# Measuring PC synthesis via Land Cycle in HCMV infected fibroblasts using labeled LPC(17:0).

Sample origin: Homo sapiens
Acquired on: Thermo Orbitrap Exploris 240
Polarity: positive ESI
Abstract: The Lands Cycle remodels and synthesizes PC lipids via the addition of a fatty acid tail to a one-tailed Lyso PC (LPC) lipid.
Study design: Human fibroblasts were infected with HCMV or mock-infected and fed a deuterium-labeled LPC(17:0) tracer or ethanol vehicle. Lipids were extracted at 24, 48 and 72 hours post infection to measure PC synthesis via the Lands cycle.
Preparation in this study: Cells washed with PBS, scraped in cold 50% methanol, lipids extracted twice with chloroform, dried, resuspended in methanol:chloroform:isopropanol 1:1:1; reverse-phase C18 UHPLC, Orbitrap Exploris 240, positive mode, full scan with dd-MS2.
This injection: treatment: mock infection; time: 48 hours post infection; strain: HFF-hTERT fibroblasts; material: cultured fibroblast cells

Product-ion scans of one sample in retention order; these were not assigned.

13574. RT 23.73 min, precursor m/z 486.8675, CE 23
56.9430	958
70.1585	925
128.8094	923
454.7227	999
459.4460	994

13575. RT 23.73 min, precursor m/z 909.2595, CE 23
123.9001	936
129.9268	999
221.2535	999
640.8384	991
775.8644	973

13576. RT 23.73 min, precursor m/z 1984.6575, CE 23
150.1408	803
200.3156	790
222.1056	789
281.9843	913
522.3494	999
833.3798	838
925.1894	843
940.6543	777
1423.6016	837
1470.9498	890

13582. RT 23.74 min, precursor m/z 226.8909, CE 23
50.5955	789
53.7323	773
54.1914	900
62.3246	809
65.8482	862
81.6532	855
103.5291	859
128.2644	999

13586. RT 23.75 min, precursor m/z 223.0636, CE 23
76.8939	203
104.1439	197
199.8149	210
223.0631	999

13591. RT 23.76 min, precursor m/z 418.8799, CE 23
150.1745	505
173.9173	501
213.0914	416
247.1855	496
350.8928	999

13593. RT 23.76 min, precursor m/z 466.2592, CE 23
55.4925	950
76.5127	836
85.6633	999
112.2167	960
130.8790	932
212.4466	994
262.8341	914
263.1435	934
323.5781	940

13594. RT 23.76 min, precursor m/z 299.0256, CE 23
86.8771	511
202.0655	999

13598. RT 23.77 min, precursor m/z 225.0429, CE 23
57.9881	388
103.9092	474
148.8737	438
225.0436	999

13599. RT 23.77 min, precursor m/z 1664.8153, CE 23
326.8383	966
855.0273	874
1138.6033	958
1201.8956	883
1253.1331	999

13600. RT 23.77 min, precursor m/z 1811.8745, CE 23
172.9281	811
188.5249	715
212.8579	829
222.8408	768
225.9700	832
239.5710	807
333.5597	782
490.1898	844
649.1218	816
750.9385	881
757.9014	999
1179.9420	944

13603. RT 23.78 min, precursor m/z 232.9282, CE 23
113.0377	746
214.9184	999
232.9289	936

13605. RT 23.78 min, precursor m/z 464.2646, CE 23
50.0201	639
115.8950	540
181.1591	657
199.2376	615
253.1761	709
395.9566	999

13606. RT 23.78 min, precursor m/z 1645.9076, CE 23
227.3251	699
234.5784	750
308.6390	697
318.4607	697
376.2077	694
568.6708	702
681.4127	821
749.4987	871
836.8331	740
978.5184	760
1188.7273	845
1241.4296	896
1241.7366	767
1390.7671	819
1474.4102	999

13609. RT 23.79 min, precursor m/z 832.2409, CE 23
98.0375	81
157.1534	79
221.0848	186
231.1799	73
239.0955	182
253.8647	82
281.0515	135
299.0611	490
355.0698	999
359.0291	124
415.0365	139
503.1085	99
574.3615	85
592.3975	81

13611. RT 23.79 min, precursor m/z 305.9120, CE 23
57.9192	945
58.8810	999
72.2216	913
74.5126	925
125.3683	820
133.8571	936
162.0525	833
203.4935	957
218.6689	882
220.3809	845

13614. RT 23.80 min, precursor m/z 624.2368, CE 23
106.0489	608
111.9147	496
119.0766	479
235.9407	627
237.1221	577
239.0960	706
295.1037	999
468.9194	513
515.5377	669
586.9034	562

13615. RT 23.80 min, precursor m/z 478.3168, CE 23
52.6001	788
60.6537	775
93.4877	792
98.7813	885
114.6973	855
239.3971	869
260.3760	845
262.3413	890
274.7490	910
345.7727	992
407.7676	803
430.6440	999

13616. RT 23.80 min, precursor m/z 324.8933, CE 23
59.9942	854
60.0654	875
78.9792	907
108.0015	843
143.1784	999
163.1279	891
189.0701	881
283.7851	991

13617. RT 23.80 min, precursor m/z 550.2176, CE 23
70.9587	999
82.9006	988
235.1101	935
236.2820	972

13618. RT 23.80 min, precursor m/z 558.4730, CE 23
111.1080	865
240.2085	960
243.7767	819
434.9528	787
445.8890	779
552.2540	999

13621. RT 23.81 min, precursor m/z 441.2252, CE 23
60.9983	37
188.2388	43
267.3242	52
291.1671	43
326.2715	39
402.1826	47
413.7187	51
441.2244	999

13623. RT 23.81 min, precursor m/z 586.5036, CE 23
74.6882	849
83.5689	930
158.1181	980
160.5976	941
173.4306	999
505.8571	944

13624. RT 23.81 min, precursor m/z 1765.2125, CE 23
183.2247	547
202.0887	999
233.5935	518
291.7316	621
493.6243	563
612.3542	578
661.3110	571
1505.3958	571

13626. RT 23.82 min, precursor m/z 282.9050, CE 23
56.9291	901
70.9781	824
191.8611	999

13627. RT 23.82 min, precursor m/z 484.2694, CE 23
90.0318	452
97.9994	479
118.0497	481
231.2056	514
274.1326	494
321.2076	453
413.3600	464
463.2587	451
484.2719	999

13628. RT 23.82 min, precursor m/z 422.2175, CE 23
53.9498	965
92.0787	912
209.0777	940
412.2498	999

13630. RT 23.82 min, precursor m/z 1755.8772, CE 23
215.1030	938
307.0967	953
346.7960	828
993.5728	966
1039.7585	999

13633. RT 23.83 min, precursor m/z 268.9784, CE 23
53.9919	865
60.3574	875
62.3886	830
70.3187	999
75.9468	959
119.0999	894
218.6803	858

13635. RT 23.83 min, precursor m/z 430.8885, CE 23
52.0642	304
54.9849	352
223.2390	300
238.0560	378
300.0784	312
321.7974	354
343.7853	368
361.0260	999

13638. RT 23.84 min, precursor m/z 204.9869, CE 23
50.9127	108
56.0439	110
66.0146	104
83.9582	106
85.9592	136
88.9781	140
92.1117	117
204.9870	999

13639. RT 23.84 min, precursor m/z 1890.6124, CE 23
235.1056	948
315.5974	949
387.4721	953
614.9293	981
835.7850	999

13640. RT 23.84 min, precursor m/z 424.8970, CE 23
105.9192	999
105.9237	780
165.1999	771
202.8742	825
269.1051	814
352.0269	718
364.0526	839
370.7932	855

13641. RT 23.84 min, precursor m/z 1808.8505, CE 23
177.5717	873
199.6062	799
307.0668	971
1522.8019	999

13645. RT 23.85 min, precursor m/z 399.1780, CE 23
92.8866	23
168.9667	30
202.0654	39
203.0854	124
264.0481	27
399.1776	999

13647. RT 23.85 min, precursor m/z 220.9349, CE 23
60.3176	208
66.3193	181
83.2026	186
90.9766	999
92.4564	201

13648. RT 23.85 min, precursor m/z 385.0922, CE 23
78.9007	87
135.0498	93
186.0973	82
385.0918	999

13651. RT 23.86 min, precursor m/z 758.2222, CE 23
96.1083	45
149.0451	137
167.0559	70
221.0851	151
225.0436	134
239.0951	194
281.0513	372
295.1034	124
299.0615	999
341.0181	57
355.0701	553
359.0285	391
405.0424	46
415.0356	433
429.0887	626
434.3470	46
453.9863	53
475.0035	67
503.1075	670
612.6857	55
669.0374	48
741.6229	43

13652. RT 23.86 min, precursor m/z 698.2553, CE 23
88.9782	537
124.9450	473
124.9671	441
172.0753	563
172.0852	419
239.0954	508
275.9797	456
287.1223	524
295.1033	999
299.0613	550
369.1212	770
399.7832	442

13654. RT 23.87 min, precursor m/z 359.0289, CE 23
50.2719	898
107.7654	776
108.9246	889
158.3779	952
180.4799	967
186.6784	999
230.7267	873
245.2480	987
322.1156	837

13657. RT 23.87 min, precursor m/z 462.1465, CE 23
54.0537	764
60.8713	756
65.3510	887
77.5674	881
88.2023	790
93.5442	860
98.6662	764
102.5243	999
158.4727	845
291.0284	871
454.3149	794

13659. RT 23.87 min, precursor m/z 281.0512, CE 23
56.8210	360
62.3394	335
66.7013	318
69.4919	339
78.1777	351
95.2782	323
130.2213	400
139.7100	352
281.0508	999

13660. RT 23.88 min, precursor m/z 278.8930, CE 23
64.0358	824
134.8930	920
214.2016	921
246.2671	999

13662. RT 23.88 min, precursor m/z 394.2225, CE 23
305.0036	765
310.7672	942
338.0367	824
386.8731	999

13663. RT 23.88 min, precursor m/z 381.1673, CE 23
51.5743	73
53.1550	69
58.3996	70
58.7388	79
77.7786	72
105.4512	69
124.4213	72
144.3835	79
157.7218	75
194.6217	77
360.5870	68
381.1672	999

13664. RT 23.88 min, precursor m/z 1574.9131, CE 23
199.5566	740
209.9704	679
236.2482	734
239.9875	699
275.2125	999
344.6127	700
382.4008	819
469.9395	684
586.9308	721
752.8934	743
1224.6594	780
1372.6830	864

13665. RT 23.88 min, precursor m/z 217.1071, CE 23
50.9840	180
119.0203	190
173.1319	173
184.1150	196
217.1066	999

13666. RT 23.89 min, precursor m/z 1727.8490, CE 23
150.6830	825
240.8380	877
298.8067	892
379.1028	837
667.3464	893
1481.4711	999

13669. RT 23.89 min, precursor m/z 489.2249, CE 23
61.0871	77
87.9797	75
102.0724	79
103.0513	74
108.9593	87
125.0457	106
189.1962	70
489.2248	999

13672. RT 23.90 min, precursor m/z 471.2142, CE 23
77.0754	271
79.9046	297
152.9417	293
201.9452	336
236.0218	270
315.9599	298
397.8008	312
417.4430	290
471.2139	999

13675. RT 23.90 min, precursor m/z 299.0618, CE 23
95.0076	742
288.2706	694
299.0614	999

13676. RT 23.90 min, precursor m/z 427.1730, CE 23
56.9780	147
69.0004	138
105.9113	162
110.0982	137
145.1193	147
191.9203	147
191.9806	139
242.1223	139
427.1732	999

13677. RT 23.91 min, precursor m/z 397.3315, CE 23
75.8770	332
180.9209	351
209.2081	389
215.2649	331
368.9882	368
397.3319	999

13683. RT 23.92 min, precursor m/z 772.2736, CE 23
115.0590	999
139.0800	888
359.4401	897
489.3131	843
609.7695	790

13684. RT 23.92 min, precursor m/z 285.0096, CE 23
115.9864	888
155.8390	858
272.9270	999

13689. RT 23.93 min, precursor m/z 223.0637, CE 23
86.9282	155
198.1843	155
221.2775	139
223.0635	999

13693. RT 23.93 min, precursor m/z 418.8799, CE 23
64.9694	563
71.0679	581
71.8941	613
79.8969	655
107.0692	581
253.2874	566
329.7052	582
350.8928	999
408.2566	597

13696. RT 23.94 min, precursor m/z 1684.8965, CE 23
150.1438	759
185.1021	783
197.1718	759
216.5347	753
219.1054	831
235.3076	865
266.7828	753
476.9446	929
537.7870	821
632.4116	735
935.8896	807
1130.3446	891
1467.3558	999

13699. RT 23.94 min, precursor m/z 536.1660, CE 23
194.9370	304
281.0540	349
286.9059	298
299.0619	999
415.1828	331

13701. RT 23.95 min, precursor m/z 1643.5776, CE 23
191.1908	813
279.4091	774
413.6825	758
1307.1497	958
1444.1510	999

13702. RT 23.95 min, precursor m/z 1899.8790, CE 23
157.7782	817
174.9914	826
210.6833	957
276.0991	809
309.6512	759
314.1716	861
331.3719	753
343.9337	739
378.4938	881
779.2379	867
1163.1403	906
1337.8340	999
1602.4994	964

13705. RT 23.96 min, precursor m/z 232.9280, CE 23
52.0065	999
57.0151	839
71.0812	795
88.8915	751
232.9280	912

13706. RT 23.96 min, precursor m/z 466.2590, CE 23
81.0855	674
158.1523	737
162.0954	686
202.0657	999
222.2313	682
275.7013	676
298.2766	638
327.0703	809
361.8613	729
372.0288	688
